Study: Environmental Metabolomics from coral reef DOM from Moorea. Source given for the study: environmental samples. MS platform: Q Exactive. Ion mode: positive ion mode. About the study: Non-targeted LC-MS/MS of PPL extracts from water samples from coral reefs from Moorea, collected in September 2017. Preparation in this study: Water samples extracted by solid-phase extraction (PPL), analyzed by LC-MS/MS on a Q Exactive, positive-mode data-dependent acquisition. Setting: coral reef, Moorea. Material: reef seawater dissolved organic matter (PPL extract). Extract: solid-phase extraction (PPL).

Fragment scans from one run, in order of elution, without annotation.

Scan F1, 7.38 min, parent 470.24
mz	Height
375.144	999
421.139	866
375.183	860
357.171	845
403.183	807
343.156	767
315.123	730
393.151	722
421.190	677
385.168	660

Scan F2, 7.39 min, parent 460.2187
mz	Height
333.134	999
365.160	988
393.155	967
411.167	812
351.145	693
347.150	690
287.128	667
425.185	659
305.139	657
273.113	639

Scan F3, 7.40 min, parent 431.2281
mz	Height
111.044	999
187.097	910
373.186	301
169.086	292
129.055	291
101.060	275
227.128	262
245.139	236
83.049	202
431.227	131

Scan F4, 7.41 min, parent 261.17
mz	Height
115.039	999
111.117	290
129.128	135
133.050	129
101.024	86
87.044	71
101.060	40

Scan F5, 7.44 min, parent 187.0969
mz	Height
111.044	999
101.060	945
129.055	646
187.097	615
88.022	547
109.101	288
83.049	277
147.066	182
83.086	112
141.091	86

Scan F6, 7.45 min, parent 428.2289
mz	Height
361.165	999
393.192	967
379.176	917
333.170	915
379.138	807
315.159	788
333.133	782
301.143	729
351.182	708
273.113	598

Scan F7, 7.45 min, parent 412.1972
mz	Height
363.145	999
317.139	980
377.159	901
395.167	872
377.198	812
345.134	741
335.149	623
349.166	622
271.133	582
299.128	565

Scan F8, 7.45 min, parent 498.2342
mz	Height
431.171	999
357.171	824
325.144	793
463.196	790
462.270	760
343.155	716
403.179	703
449.184	679
385.164	651
311.128	623

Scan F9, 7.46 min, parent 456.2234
mz	Height
407.174	999
389.160	963
361.165	865
421.187	771
343.155	683
329.139	622
379.180	579
347.150	569
273.120	553
439.205	533

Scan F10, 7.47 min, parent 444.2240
mz	Height
395.176	999
377.161	994
349.165	927
409.191	793
317.139	774
331.155	770
335.149	681
395.133	603
363.145	584
299.128	583

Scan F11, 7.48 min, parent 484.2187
mz	Height
417.148	999
389.157	981
435.160	977
449.174	799
357.134	735
375.142	649
311.129	639
371.147	575
467.192	561
329.139	536

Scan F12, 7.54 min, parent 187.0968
mz	Height
111.044	999
101.060	915
129.055	633
187.097	608
83.049	283
147.065	150
88.022	71
141.091	67
95.086	60
169.086	44

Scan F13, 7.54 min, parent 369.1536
mz	Height
369.152	999
183.064	194
177.091	163
159.081	139
111.044	131
203.107	129
223.095	128
273.148	127
259.096	124
163.076	122

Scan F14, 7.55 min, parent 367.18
mz	Height
289.145	999
367.176	870
177.092	820
229.123	811
205.086	745
257.117	738
307.156	717
187.112	697
317.140	636
159.081	624

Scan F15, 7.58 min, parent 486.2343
mz	Height
391.178	999
359.149	993
419.170	989
437.185	891
313.143	739
299.128	708
331.155	705
341.139	679
373.165	654
451.200	647

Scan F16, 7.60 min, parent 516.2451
mz	Height
449.182	999
371.149	817
431.165	687
481.211	682
167.071	662
417.154	643
297.112	617
447.349	607
435.163	598
109.065	590

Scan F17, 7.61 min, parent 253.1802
mz	Height
221.154	999
177.128	663
193.159	495
99.081	241
253.179	197
119.086	180
197.020	144
123.081	143
137.096	141
133.101	127

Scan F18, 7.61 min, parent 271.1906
mz	Height
221.154	999
113.096	979
85.101	774
193.159	550
111.044	453
155.107	443
81.070	299
95.086	295
177.128	269
127.076	237

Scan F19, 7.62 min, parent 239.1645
mz	Height
105.034	999
163.076	457
149.060	429
221.154	376
193.159	324
239.164	269
177.128	191
117.055	189
119.086	154
137.096	134

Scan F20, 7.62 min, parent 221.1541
mz	Height
177.128	999
221.154	779
193.159	721
119.086	270
161.096	246
99.081	204
133.101	192
123.081	180
105.070	177
161.133	171

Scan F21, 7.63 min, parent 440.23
mz	Height
405.194	999
345.171	944
391.181	830
373.165	791
327.160	699
313.144	608
423.211	534
299.164	528
391.138	503
267.138	456

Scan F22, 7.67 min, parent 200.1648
mz	Height
81.070	999
95.086	984
147.117	592
85.065	550
165.128	446
183.138	205
123.117	183
105.070	147
119.086	147
121.101	131

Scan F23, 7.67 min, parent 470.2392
mz	Height
403.180	999
421.187	971
343.155	939
315.160	825
421.147	818
357.170	788
375.183	781
375.141	774
435.208	747
241.123	686

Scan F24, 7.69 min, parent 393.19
mz	Height
311.178	999
393.192	963
315.160	827
297.149	710
343.155	651
255.138	597
227.108	588
283.133	571
241.123	570
375.183	569

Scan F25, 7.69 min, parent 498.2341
mz	Height
449.181	999
463.194	869
403.177	835
431.166	733
371.150	695
343.155	603
385.165	587
389.160	536
447.348	510
325.144	479

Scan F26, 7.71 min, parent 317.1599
mz	Height
141.055	999
243.123	976
187.060	793
159.066	334
257.138	332
97.065	203
197.117	192
285.133	175
239.128	168
123.044	124

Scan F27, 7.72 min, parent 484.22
mz	Height
435.158	999
389.157	891
357.133	780
449.169	732
417.146	717
417.194	599
117.055	592
183.138	587
343.155	561
375.142	554

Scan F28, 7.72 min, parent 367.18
mz	Height
229.123	999
367.175	964
289.144	812
335.150	667
257.118	629
243.138	629
173.096	622
271.133	592
275.128	588
187.112	586

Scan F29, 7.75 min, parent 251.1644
mz	Height
191.143	999
251.164	339
121.065	150
191.107	121
219.138	95
177.092	94
79.054	93
219.066	91
107.086	86
93.070	86

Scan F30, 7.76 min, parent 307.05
mz	Height
111.044	999
247.133	728
129.055	724
120.965	687
187.112	673
229.123	655
201.128	618
215.107	602
275.128	579
289.143	571

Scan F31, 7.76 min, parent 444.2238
mz	Height
395.174	999
377.160	917
349.165	849
317.139	776
409.190	580
363.144	555
335.150	550
271.133	517
367.180	507
345.133	486

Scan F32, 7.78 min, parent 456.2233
mz	Height
407.171	999
141.091	928
117.055	841
361.165	835
329.139	771
389.158	645
421.183	628
301.143	541
343.155	537
283.133	513

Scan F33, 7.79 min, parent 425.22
mz	Height
227.107	999
241.124	918
333.135	862
393.148	824
287.128	818
347.150	812
269.120	797
107.086	782
199.112	776
259.135	762

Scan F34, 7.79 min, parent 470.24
mz	Height
403.178	999
421.193	853
375.184	733
315.159	676
357.170	645
192.138	614
283.133	585
329.169	557
435.206	553
375.140	550

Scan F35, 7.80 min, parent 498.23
mz	Height
117.055	999
192.139	762
449.180	548
463.194	542
403.174	473
389.159	467
343.154	456
311.128	429
371.148	429
431.163	427

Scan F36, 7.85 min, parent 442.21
mz	Height
393.151	999
347.149	848
375.144	770
375.182	739
287.128	713
365.160	616
407.163	607
315.123	602
333.133	599
329.175	585

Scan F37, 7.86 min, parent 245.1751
mz	Height
113.096	999
85.029	654
135.117	649
177.128	624
95.086	573
85.101	570
149.133	455
195.138	406
93.070	352
117.055	332

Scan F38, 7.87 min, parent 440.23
mz	Height
440.224	999
405.194	497
391.180	480
345.170	477
373.165	437
327.159	436
313.143	355
423.210	260
331.154	256
363.183	247

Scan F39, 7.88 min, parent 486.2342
mz	Height
419.170	999
437.185	950
359.150	841
391.178	833
341.139	749
331.155	709
299.128	694
377.161	690
387.142	677
401.156	627

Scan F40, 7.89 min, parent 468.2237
mz	Height
373.165	999
419.169	998
433.180	882
313.143	747
401.155	737
341.139	733
451.198	671
355.154	598
281.117	595
295.133	592

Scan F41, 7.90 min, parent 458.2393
mz	Height
391.179	999
409.140	798
331.155	777
345.171	652
409.197	644
423.210	621
363.183	601
313.144	596
363.144	591
299.128	574

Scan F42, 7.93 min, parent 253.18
mz	Height
221.154	999
177.128	660
193.159	500
99.081	262
119.086	141
123.081	137
137.096	133
175.148	106
253.180	98
95.086	78

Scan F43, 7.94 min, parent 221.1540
mz	Height
177.128	999
193.159	765
221.154	720
99.081	201
119.086	161
133.101	148
161.096	147
123.081	135
175.148	130
105.070	116

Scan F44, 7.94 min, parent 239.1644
mz	Height
221.154	999
193.159	883
239.165	733
105.034	432
119.086	394
177.128	369
163.076	357
165.091	345
137.096	304
133.101	302

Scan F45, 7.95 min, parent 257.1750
mz	Height
221.154	999
111.044	944
239.164	823
101.060	818
193.159	634
129.055	518
113.096	432
155.107	423
95.086	411
147.117	375

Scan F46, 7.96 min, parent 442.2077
mz	Height
393.150	999
347.149	694
375.181	626
315.122	600
375.143	599
329.175	592
407.163	588
287.128	582
393.193	549
347.186	544

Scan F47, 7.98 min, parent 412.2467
mz	Height
291.195	999
363.144	877
305.211	667
317.139	652
345.170	620
303.123	600
335.149	572
273.185	558
395.165	546
123.081	537

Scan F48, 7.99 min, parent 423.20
mz	Height
242.980	999
345.170	880
285.149	841
313.144	742
163.112	684
267.139	678
107.086	650
373.165	647
331.154	646
299.129	637

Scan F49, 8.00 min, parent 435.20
mz	Height
417.189	999
357.170	801
283.133	697
403.182	683
343.154	662
339.159	662
297.149	658
109.065	640
311.164	628
269.153	613

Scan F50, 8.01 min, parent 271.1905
mz	Height
221.154	999
113.096	417
193.159	323
85.101	299
129.055	261
81.070	239
95.086	229
177.128	223
99.081	145
141.091	129

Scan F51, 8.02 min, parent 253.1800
mz	Height
221.154	999
193.159	269
177.128	242
179.143	187
151.076	130
113.096	119
99.081	115
119.086	112
123.081	104
125.060	101

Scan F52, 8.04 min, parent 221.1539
mz	Height
221.154	999
193.159	852
161.096	466
133.101	392
119.086	384
161.133	368
105.070	306
165.091	299
175.148	294
161.060	273

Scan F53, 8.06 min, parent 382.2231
mz	Height
347.186	999
365.197	551
301.180	261
319.191	207
139.112	202
365.158	173
273.185	168
89.060	164
305.138	162
333.170	160

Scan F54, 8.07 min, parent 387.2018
mz	Height
111.044	999
201.112	990
129.055	325
115.075	225
143.070	215
83.049	213
169.086	198
387.202	191
161.081	122
227.128	108

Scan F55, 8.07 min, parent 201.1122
mz	Height
111.044	999
129.055	507
115.075	471
201.112	403
83.049	239
143.070	181
97.065	131
161.081	111
169.086	49

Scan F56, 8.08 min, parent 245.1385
mz	Height
111.044	999
245.139	639
129.055	462
101.060	459
187.097	265
83.049	239
169.086	183
147.065	112
95.086	61
141.091	47

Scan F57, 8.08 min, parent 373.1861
mz	Height
187.097	999
111.044	690
129.055	310
373.187	280
101.060	271
169.086	173
83.049	149
227.128	97
147.065	81
95.086	42

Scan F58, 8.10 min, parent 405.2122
mz	Height
201.112	999
111.044	732
245.138	456
143.070	155
129.055	154
169.086	134
187.097	132
115.075	130
83.049	97
101.060	93

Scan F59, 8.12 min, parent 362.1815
mz	Height
155.071	999
345.155	178
259.118	152
87.044	141
173.081	110
241.107	109

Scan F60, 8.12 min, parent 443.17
mz	Height
107.086	999
121.101	921
123.081	865
119.086	827
147.081	787
348.153	760
95.049	742
227.108	736
241.123	730
133.102	728

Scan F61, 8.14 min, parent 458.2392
mz	Height
391.178	999
331.155	872
409.139	717
409.196	708
363.183	641
349.129	603
313.144	589
345.170	520
359.150	516
349.162	505

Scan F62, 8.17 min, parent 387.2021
mz	Height
111.044	999
201.112	937
143.070	218
387.202	205
169.086	193
115.076	190
83.049	175
129.055	144
227.128	107
97.065	66

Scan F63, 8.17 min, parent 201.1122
mz	Height
111.044	999
129.055	437
115.076	432
201.112	389
83.049	223
143.070	175
97.065	120
161.081	97
169.086	45

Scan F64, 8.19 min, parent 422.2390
mz	Height
201.112	999
111.044	494
245.139	416
387.202	192
143.070	135
187.097	135
169.086	95
129.055	87
115.076	76
101.060	61

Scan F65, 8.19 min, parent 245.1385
mz	Height
111.044	999
245.139	624
101.060	469
129.055	461
187.097	298
83.049	197
169.086	179
147.065	123
95.086	53
141.091	41

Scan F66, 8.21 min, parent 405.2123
mz	Height
201.112	999
111.044	629
245.139	357
129.055	197
143.070	141
187.097	136
169.086	125
115.076	124
387.202	104
83.049	91

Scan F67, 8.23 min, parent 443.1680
mz	Height
107.086	999
93.070	810
145.102	801
95.086	756
121.102	721
133.101	695
135.081	678
277.217	659
81.070	657
119.086	656

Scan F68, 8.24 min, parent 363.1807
mz	Height
363.180	999
285.149	598
331.155	431
345.170	410
257.155	397
313.143	362
303.159	355
225.128	354
243.138	349
229.123	300

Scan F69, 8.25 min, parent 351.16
mz	Height
273.149	999
319.154	909
333.170	754
187.112	674
217.123	664
171.117	642
255.138	635
291.159	635
301.144	618
231.138	599

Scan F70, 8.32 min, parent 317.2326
mz	Height
249.185	999
151.112	834
83.086	666
281.211	629
113.096	616
95.086	578
111.081	574
139.075	519
137.096	470
85.101	452

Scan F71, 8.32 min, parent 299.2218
mz	Height
151.112	999
249.185	845
83.086	820
107.086	786
111.081	762
113.096	744
133.101	712
281.211	617
95.086	612
119.086	603

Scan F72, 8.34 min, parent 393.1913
mz	Height
393.192	999
255.138	747
361.166	703
315.159	643
171.117	555
343.155	555
283.133	527
297.149	527
213.128	508
241.123	497

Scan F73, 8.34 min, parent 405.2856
mz	Height
277.216	999
165.128	331
295.227	293
113.096	264
95.086	263
369.264	241
201.112	236
105.034	221
85.101	176
121.101	176

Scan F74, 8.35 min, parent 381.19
mz	Height
303.159	999
243.138	965
271.133	906
349.166	883
173.096	837
225.129	832
331.155	821
285.149	759
215.107	753
187.112	703

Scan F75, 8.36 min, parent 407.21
mz	Height
407.209	999
357.170	998
329.175	911
311.164	753
107.086	750
157.101	740
95.086	735
269.118	735
329.138	723
227.107	715

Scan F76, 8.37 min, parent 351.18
mz	Height
273.148	999
351.180	811
333.170	764
245.154	747
171.117	722
259.132	693
213.127	661
241.122	659
133.101	650
119.085	645

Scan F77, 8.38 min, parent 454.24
mz	Height
405.146	999
387.183	890
327.159	879
405.200	837
419.213	828
359.187	816
341.175	673
345.170	632
299.164	621
345.135	559

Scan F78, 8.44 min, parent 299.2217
mz	Height
113.096	999
85.101	705
249.185	467
95.086	436
203.180	389
119.086	358
107.086	356
165.128	326
133.101	322
155.107	319

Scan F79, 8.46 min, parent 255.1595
mz	Height
195.138	999
88.022	198
109.101	193
139.075	180
135.081	140
149.133	133
135.117	125
151.148	119
177.128	119
223.132	116

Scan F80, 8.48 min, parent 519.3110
mz	Height
99.044	999
519.312	538
225.197	175
283.191	152
294.111	60
144.102	47
219.188	47

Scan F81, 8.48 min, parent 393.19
mz	Height
393.191	999
255.138	669
361.166	642
297.149	619
315.160	606
241.123	512
301.144	510
343.155	508
319.155	508
333.171	486

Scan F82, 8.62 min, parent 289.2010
mz	Height
161.081	999
143.070	736
111.044	630
111.117	473
115.075	449
129.055	283
129.127	176
83.049	72
97.065	71
101.060	57

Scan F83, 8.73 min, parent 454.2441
mz	Height
405.196	999
387.182	740
359.186	738
327.159	663
419.210	592
345.170	558
341.175	532
285.148	505
299.165	460
405.152	434

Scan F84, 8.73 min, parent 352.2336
mz	Height
173.081	999
129.055	381
101.060	294
99.044	231
189.149	126
101.096	82

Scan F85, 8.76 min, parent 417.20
mz	Height
381.226	999
417.200	656
295.151	202

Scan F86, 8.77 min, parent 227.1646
mz	Height
113.096	999
85.101	794
149.133	553
227.165	545
93.070	341
153.128	321
107.086	311
153.091	301
100.112	292
135.081	224

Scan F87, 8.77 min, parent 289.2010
mz	Height
161.081	999
143.070	686
111.044	626
115.075	438
129.055	317
111.117	286
129.127	151
147.065	90
101.060	80
83.049	71

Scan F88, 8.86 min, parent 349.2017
mz	Height
257.154	999
349.201	776
331.191	683
229.123	563
219.102	557
203.107	520
285.185	517
211.149	487
221.117	440
193.086	432

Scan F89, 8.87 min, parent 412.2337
mz	Height
363.181	999
345.170	834
363.143	779
377.199	643
285.149	633
317.175	627
303.159	541
257.154	517
299.164	492
395.213	463

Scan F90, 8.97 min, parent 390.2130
mz	Height
187.096	999
373.186	705
111.044	612
129.055	234
169.086	189
101.060	187
227.128	121
83.049	101
245.138	85
147.065	55

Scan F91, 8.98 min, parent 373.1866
mz	Height
187.097	999
111.044	827
129.055	345
101.060	304
373.186	273
169.086	188
83.049	170
227.128	113
147.065	79
245.138	56

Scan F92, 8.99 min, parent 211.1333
mz	Height
183.138	999
211.133	191
95.086	146
81.070	127
123.117	101
133.101	91
105.070	90
107.086	86
165.128	86
151.076	80

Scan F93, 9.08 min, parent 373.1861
mz	Height
187.097	999
111.044	853
373.186	319
101.060	261
129.055	208
169.086	195
83.049	157
227.128	121
245.139	56

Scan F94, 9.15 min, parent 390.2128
mz	Height
187.097	999
373.186	844
111.044	581
129.055	236
169.086	180
101.060	169
227.128	126
83.049	90
245.139	83
147.065	58

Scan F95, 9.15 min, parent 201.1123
mz	Height
111.044	999
115.075	461
129.055	451
201.112	337
83.049	233
143.070	171
97.065	126
161.081	91
169.086	41

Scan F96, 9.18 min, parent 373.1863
mz	Height
187.097	999
111.044	653
373.187	359
129.055	299
101.060	235
169.086	169
83.049	139
227.128	111
147.065	74
245.138	60

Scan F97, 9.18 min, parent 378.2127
mz	Height
201.112	999
111.044	288
143.070	125
115.076	82

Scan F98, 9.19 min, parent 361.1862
mz	Height
201.112	999
111.044	463
143.071	153
115.076	153
129.055	102
83.049	65
161.081	51
169.086	46
299.222	45
97.065	40

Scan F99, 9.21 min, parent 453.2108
mz	Height
453.211	999
227.089	210
111.044	158
209.080	111
267.120	104
105.070	103
109.065	103
95.086	94
119.086	94
107.086	86

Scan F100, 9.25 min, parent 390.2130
mz	Height
373.186	999
187.097	995
111.044	502
129.055	204
169.086	174
101.060	155
227.128	137
245.139	80
83.049	74
147.065	57
